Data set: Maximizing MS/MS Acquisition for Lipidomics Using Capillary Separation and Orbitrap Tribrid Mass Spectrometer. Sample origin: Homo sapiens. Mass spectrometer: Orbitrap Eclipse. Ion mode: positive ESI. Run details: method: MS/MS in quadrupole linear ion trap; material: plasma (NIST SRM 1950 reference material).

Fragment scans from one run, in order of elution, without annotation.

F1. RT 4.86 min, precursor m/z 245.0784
54.964 5
83.090 5
84.114 6
84.976 9
98.993 7
144.997 7
162.974 5
202.148 4
204.009 100
222.051 78

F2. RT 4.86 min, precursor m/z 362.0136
90.910 100
102.082 7
164.059 20
220.935 18
226.026 6
238.933 6

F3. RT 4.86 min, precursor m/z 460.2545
149.010 60
166.968 72
216.114 100
221.094 62
225.107 66
226.066 87
238.994 77
240.010 83
246.275 85
300.052 72

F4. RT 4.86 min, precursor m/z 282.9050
54.915 11
88.034 37
142.080 100

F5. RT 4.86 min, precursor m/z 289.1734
90.980 87
98.998 20
148.026 100
166.041 65
220.912 11

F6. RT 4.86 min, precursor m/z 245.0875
69.017 42
102.024 34
115.071 98
162.003 36
164.023 100
202.183 18
204.067 43
205.054 70
222.024 18
222.964 46

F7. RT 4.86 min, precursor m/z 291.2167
56.922 100
58.943 46
90.980 18
120.961 19
161.191 18
162.976 15
166.959 18
197.033 17
222.969 18
273.091 20

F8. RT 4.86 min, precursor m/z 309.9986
56.953 20
58.967 100
80.984 23
101.043 97
122.999 28
143.025 21
164.117 68
169.032 20
216.242 37
292.167 52

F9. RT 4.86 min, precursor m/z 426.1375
101.104 24
141.973 13
221.926 11
228.992 100
230.881 31
244.151 16
270.999 75
284.993 21
302.814 11
349.192 28

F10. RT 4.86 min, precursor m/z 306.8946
90.879 70
99.001 22
102.048 16
121.111 24
163.979 33
164.966 17
166.080 35
170.929 100
213.128 25
289.021 12

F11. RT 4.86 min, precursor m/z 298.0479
54.971 13
73.036 13
80.981 10
91.040 27
164.048 100
226.079 56
226.935 15
228.031 50
280.130 35
284.085 9

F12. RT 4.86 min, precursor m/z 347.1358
98.999 100
113.009 24
124.931 25
142.060 29
163.961 21
168.942 53
184.231 25
224.078 74
225.106 88
259.047 17

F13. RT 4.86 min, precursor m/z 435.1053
99.018 48
102.077 59
123.076 50
164.035 92
202.051 100
234.146 28
285.221 25
312.080 35
334.730 56
335.290 39

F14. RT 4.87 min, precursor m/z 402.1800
71.056 59
148.987 73
222.945 39
224.008 32
226.858 100
228.087 80
240.063 31
241.120 65
242.017 35
297.987 85

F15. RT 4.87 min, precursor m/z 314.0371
54.986 76
80.989 44
91.058 100
92.072 55
99.089 12
148.951 45
150.031 32
225.080 97
225.894 5
226.281 5

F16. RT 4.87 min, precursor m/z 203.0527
84.934 16
86.994 26
121.106 22
123.045 38
124.050 15
144.116 14
146.011 18
148.983 100
187.116 21
187.929 13

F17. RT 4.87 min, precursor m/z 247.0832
88.874 26
100.082 25
106.098 11
141.951 15
202.181 10
204.005 50
219.771 10
222.112 37
225.038 100
230.123 36

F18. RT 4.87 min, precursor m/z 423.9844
81.067 5
99.074 100
102.114 16
142.108 6
246.063 6
282.923 33
300.873 19
318.935 8
350.193 5
352.080 9

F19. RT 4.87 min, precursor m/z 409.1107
80.888 9
90.924 7
122.991 7
144.911 7
211.214 7
228.977 100
271.045 86
272.916 39
282.908 6
340.927 19

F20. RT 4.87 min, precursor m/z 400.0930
56.897 47
110.982 26
164.103 24
199.040 36
200.193 17
215.035 67
241.077 46
258.758 62
259.066 100
276.744 29

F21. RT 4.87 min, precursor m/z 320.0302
83.981 30
98.919 80
163.946 33
202.024 28
212.035 27
228.125 30
230.097 48
292.152 100
301.998 33
318.064 30

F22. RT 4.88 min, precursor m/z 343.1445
201.999 45
220.012 100

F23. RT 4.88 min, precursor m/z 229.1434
55.044 9
69.040 22
83.075 4
88.071 9
97.083 5
100.070 100
108.061 9
114.041 19
115.045 13
142.155 5

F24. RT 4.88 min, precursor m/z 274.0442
99.047 7
141.099 5
149.028 7
163.982 35
202.070 100
220.066 66
256.025 7

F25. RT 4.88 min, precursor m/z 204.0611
54.976 45
56.974 7
86.051 32
100.056 100
148.101 27
150.026 14
152.003 7
168.033 37
173.999 21
182.902 9

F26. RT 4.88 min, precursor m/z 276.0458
83.994 8
90.947 12
98.897 57
142.951 8
166.048 11
202.113 13
204.002 100
222.081 86
240.960 9
258.237 12

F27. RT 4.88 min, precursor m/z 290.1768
81.039 54
90.883 62
99.103 28
102.025 78
123.142 85
148.088 28
149.171 38
163.947 24
167.079 32
202.085 100

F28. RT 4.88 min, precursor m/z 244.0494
54.980 5
83.114 4
84.075 10
84.973 5
98.989 7
144.972 7
202.109 6
204.018 100
222.026 74
227.037 5

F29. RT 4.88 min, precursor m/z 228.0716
54.953 100
55.998 43
72.968 17
83.070 38
84.103 44
84.984 17
86.952 20
88.095 14
199.990 45
217.959 13

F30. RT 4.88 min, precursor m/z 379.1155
123.134 59
142.993 31
202.084 46
216.249 99
232.017 44
250.092 100
305.083 30
310.929 84
319.126 29
329.011 45
